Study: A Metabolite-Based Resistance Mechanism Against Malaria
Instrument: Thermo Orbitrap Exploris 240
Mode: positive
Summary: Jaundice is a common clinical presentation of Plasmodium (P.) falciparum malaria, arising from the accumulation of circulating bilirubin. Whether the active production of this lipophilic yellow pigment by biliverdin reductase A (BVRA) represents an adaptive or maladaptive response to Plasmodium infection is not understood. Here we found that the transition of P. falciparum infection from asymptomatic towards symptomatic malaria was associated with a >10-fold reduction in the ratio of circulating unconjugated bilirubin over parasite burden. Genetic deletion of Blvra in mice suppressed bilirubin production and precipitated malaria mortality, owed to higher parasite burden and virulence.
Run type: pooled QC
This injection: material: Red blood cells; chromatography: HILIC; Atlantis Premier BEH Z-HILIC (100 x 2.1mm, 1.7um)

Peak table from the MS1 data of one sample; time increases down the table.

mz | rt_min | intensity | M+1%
368.219 | 8.74 | 9.6e4 | 20
115.123 | 8.75 | 5.2e5 | -
130.159 | 8.75 | 3.3e5 | 10
72.081 | 8.75 | 3.1e5 | -
97.076 | 8.77 | 8.3e4 | -
187.107 | 8.78 | 1.7e5 | 12
274.085 | 8.78 | 1.3e5 | 14
184.090 | 8.78 | 7.5e4 | -
245.106 | 8.80 | 3.5e5 | 10
230.095 | 8.82 | 5.2e5 | 11
102.127 | 8.82 | 2.5e5 | -
233.078 | 8.82 | 7.6e4 | -
186.981 | 8.83 | 1.9e5 | -
145.170 | 8.83 | 7.9e4 | -
184.985 | 8.85 | 4.9e5 | -
113.107 | 8.85 | 4.4e5 | -
118.086 | 8.85 | 4.4e5 | -
182.165 | 8.85 | 2.0e5 | -
90.055 | 8.88 | 3.5e5 | -
74.097 | 8.88 | 3.1e5 | -
136.048 | 8.88 | 1.5e5 | -
278.123 | 8.88 | 1.0e5 | -
176.029 | 8.89 | 1.2e5 | -
86.060 | 8.89 | 9.7e4 | -
114.091 | 8.91 | 1.6e5 | -
133.073 | 8.92 | 4.7e5 | -
132.071 | 8.92 | 9.4e4 | -
132.073 | 8.94 | 4.0e5 | -
247.128 | 8.94 | 7.3e4 | -
88.075 | 8.95 | 2.7e5 | -
277.104 | 8.95 | 1.1e5 | -
422.105 | 8.95 | 9.8e4 | -
537.201 | 8.95 | 7.0e4 | -
406.131 | 8.97 | 1.6e5 | -
126.055 | 8.97 | 7.9e4 | -
247.140 | 8.98 | 1.4e5 | -
384.149 | 8.98 | 9.8e4 | 21
162.112 | 9.00 | 1.5e5 | -
249.155 | 9.00 | 1.1e5 | -
301.102 | 9.00 | 6.9e4 | -
176.040 | 9.01 | 5.8e5 | 4
75.100 | 9.01 | 5.1e5 | -
136.048 | 9.01 | 5.1e5 | 7
547.266 | 9.01 | 4.7e5 | 16
438.179 | 9.01 | 4.5e5 | 17
307.110 | 9.01 | 4.0e5 | 9
509.247 | 9.01 | 2.6e5 | 20
432.171 | 9.01 | 2.2e5 | 15
192.014 | 9.01 | 2.2e5 | -
569.248 | 9.01 | 1.7e5 | 25
264.143 | 9.01 | 1.6e5 | -
678.335 | 9.01 | 1.5e5 | 25
378.178 | 9.01 | 1.1e5 | -
525.284 | 9.01 | 1.1e5 | -
329.091 | 9.01 | 1.0e5 | -
323.084 | 9.01 | 1.0e5 | -
454.153 | 9.01 | 9.6e4 | -
460.161 | 9.01 | 8.0e4 | -
244.028 | 9.01 | 7.3e4 | -
152.022 | 9.03 | 2.0e5 | -
247.108 | 9.03 | 1.4e5 | -
132.097 | 9.03 | 8.2e4 | -
132.083 | 9.03 | 8.1e4 | -
132.080 | 9.05 | 2.8e5 | -
94.062 | 9.05 | 2.0e5 | -
356.196 | 9.05 | 7.0e4 | -
114.066 | 9.11 | 6.3e5 | 5
100.112 | 9.11 | 1.6e5 | 9
124.079 | 9.14 | 2.0e5 | -
185.959 | 9.17 | 7.2e4 | -
126.022 | 9.18 | 6.0e5 | 2
169.986 | 9.18 | 1.7e5 | -
164.029 | 9.18 | 1.3e5 | -
180.003 | 9.18 | 7.1e4 | -
102.055 | 9.20 | 1.2e5 | -
156.149 | 9.20 | 9.6e4 | -
129.066 | 9.22 | 3.9e5 | 7
72.081 | 9.22 | 3.1e5 | -
124.079 | 9.22 | 2.7e5 | -
217.118 | 9.25 | 1.4e5 | 10
300.201 | 9.25 | 1.1e5 | -
210.196 | 9.28 | 9.0e4 | -
143.154 | 9.29 | 1.5e5 | -
144.138 | 9.29 | 8.5e4 | -
118.122 | 9.29 | 6.7e4 | -
115.123 | 9.31 | 4.7e5 | -
100.112 | 9.31 | 1.6e5 | 10
116.107 | 9.31 | 1.0e5 | -
130.159 | 9.32 | 3.4e5 | -
240.180 | 9.32 | 1.3e5 | -
113.107 | 9.34 | 4.6e5 | 8
184.181 | 9.34 | 2.8e5 | -
305.148 | 9.37 | 1.1e5 | -
226.951 | 9.37 | 7.5e4 | -
182.165 | 9.38 | 2.4e5 | -
284.206 | 9.38 | 1.3e5 | -
102.128 | 9.40 | 2.6e5 | -
74.098 | 9.40 | 1.4e5 | -
375.321 | 9.40 | 1.1e5 | -
115.123 | 9.42 | 4.7e5 | -
115.123 | 9.46 | 4.8e5 | -
239.105 | 9.46 | 3.2e5 | -
256.175 | 9.46 | 1.2e5 | -
130.159 | 9.48 | 3.1e5 | -
228.195 | 9.48 | 7.7e4 | -
103.123 | 9.48 | 6.8e4 | -
113.107 | 9.51 | 4.4e5 | -
102.127 | 9.52 | 2.4e5 | -
327.129 | 9.54 | 7.8e4 | -
283.069 | 9.55 | 4.8e5 | -
299.043 | 9.55 | 3.5e5 | -
129.102 | 9.55 | 1.6e5 | -
74.098 | 9.55 | 1.5e5 | -
368.219 | 9.55 | 7.3e4 | -
521.168 | 9.57 | 4.0e5 | -
146.165 | 9.57 | 2.7e5 | -
537.142 | 9.57 | 2.4e5 | -
203.223 | 9.57 | 1.8e5 | -
298.154 | 9.57 | 1.1e5 | -
317.007 | 9.57 | 1.0e5 | -
172.067 | 9.58 | 4.5e5 | -
759.266 | 9.58 | 3.8e5 | -
629.226 | 9.58 | 2.4e5 | -
555.105 | 9.58 | 2.0e5 | -
775.240 | 9.58 | 1.3e5 | -
344.227 | 9.58 | 8.1e4 | -
285.139 | 9.60 | 2.8e5 | -
748.274 | 9.60 | 2.4e5 | -
302.114 | 9.60 | 2.1e5 | -
268.104 | 9.60 | 1.4e5 | -
618.235 | 9.61 | 5.9e5 | 54
81.921 | 9.61 | 3.3e5 | -
746.771 | 9.61 | 3.1e5 | -
537.115 | 9.61 | 2.9e5 | 52
864.320 | 9.63 | 5.7e5 | 58
410.165 | 9.63 | 3.1e5 | -
872.307 | 9.63 | 1.9e5 | -
74.060 | 9.63 | 1.6e5 | -
298.162 | 9.63 | 1.4e5 | -
191.102 | 9.63 | 1.2e5 | -
239.090 | 9.65 | 5.3e5 | -
760.360 | 9.65 | 4.1e5 | -
295.025 | 9.65 | 3.1e5 | -
243.105 | 9.65 | 3.0e5 | -
119.301 | 9.65 | 2.6e5 | -
239.066 | 9.65 | 2.0e5 | -
239.070 | 9.65 | 1.7e5 | -
336.052 | 9.65 | 1.7e5 | -
297.020 | 9.65 | 1.4e5 | -
60.028 | 9.65 | 1.4e5 | -
726.291 | 9.65 | 1.4e5 | -
333.044 | 9.65 | 1.3e5 | -
167.013 | 9.65 | 1.1e5 | -
528.120 | 9.66 | 1.7e5 | -
503.200 | 9.68 | 5.2e5 | -
539.118 | 9.68 | 5.0e5 | -
99.091 | 9.68 | 4.2e5 | -
265.102 | 9.68 | 3.7e5 | -
735.778 | 9.68 | 2.9e5 | -
734.278 | 9.69 | 6.0e5 | 77
740.283 | 9.69 | 4.5e5 | -
258.109 | 9.69 | 4.2e5 | -
481.195 | 9.69 | 3.2e5 | -
241.093 | 9.69 | 3.0e5 | -
242.098 | 9.69 | 2.4e5 | -
90.055 | 9.69 | 2.4e5 | -
543.113 | 9.69 | 2.3e5 | -
81.977 | 9.69 | 1.8e5 | -
761.363 | 9.69 | 1.6e5 | -
79.590 | 9.69 | 1.5e5 | -
853.329 | 9.71 | 6.3e5 | 94
312.195 | 9.71 | 6.1e5 | -
119.302 | 9.71 | 3.5e5 | -
521.241 | 9.71 | 3.2e5 | -
152.037 | 9.71 | 2.7e5 | -
74.060 | 9.71 | 2.0e5 | -
221.095 | 9.71 | 1.8e5 | -
845.844 | 9.72 | 5.9e5 | 90
768.213 | 9.72 | 4.5e5 | 49
531.119 | 9.72 | 3.6e5 | -
88.075 | 9.72 | 3.2e5 | -
99.090 | 9.72 | 2.1e5 | -
522.262 | 9.72 | 1.7e5 | -
735.278 | 9.74 | 2.9e5 | -
131.118 | 9.74 | 2.0e5 | -
292.017 | 9.74 | 1.4e5 | -
279.060 | 9.75 | 6.2e5 | -
114.066 | 9.75 | 6.1e5 | -
239.128 | 9.75 | 6.1e5 | -
239.120 | 9.75 | 6.1e5 | -
239.083 | 9.75 | 4.1e5 | -
746.271 | 9.75 | 3.0e5 | -
541.114 | 9.75 | 2.4e5 | -
502.185 | 9.75 | 2.0e5 | -
167.154 | 9.75 | 2.0e5 | -
538.118 | 9.75 | 2.0e5 | -
297.021 | 9.75 | 1.4e5 | -
759.339 | 9.77 | 2.2e5 | -
759.266 | 9.78 | 2.7e5 | -
756.259 | 9.78 | 1.9e5 | -
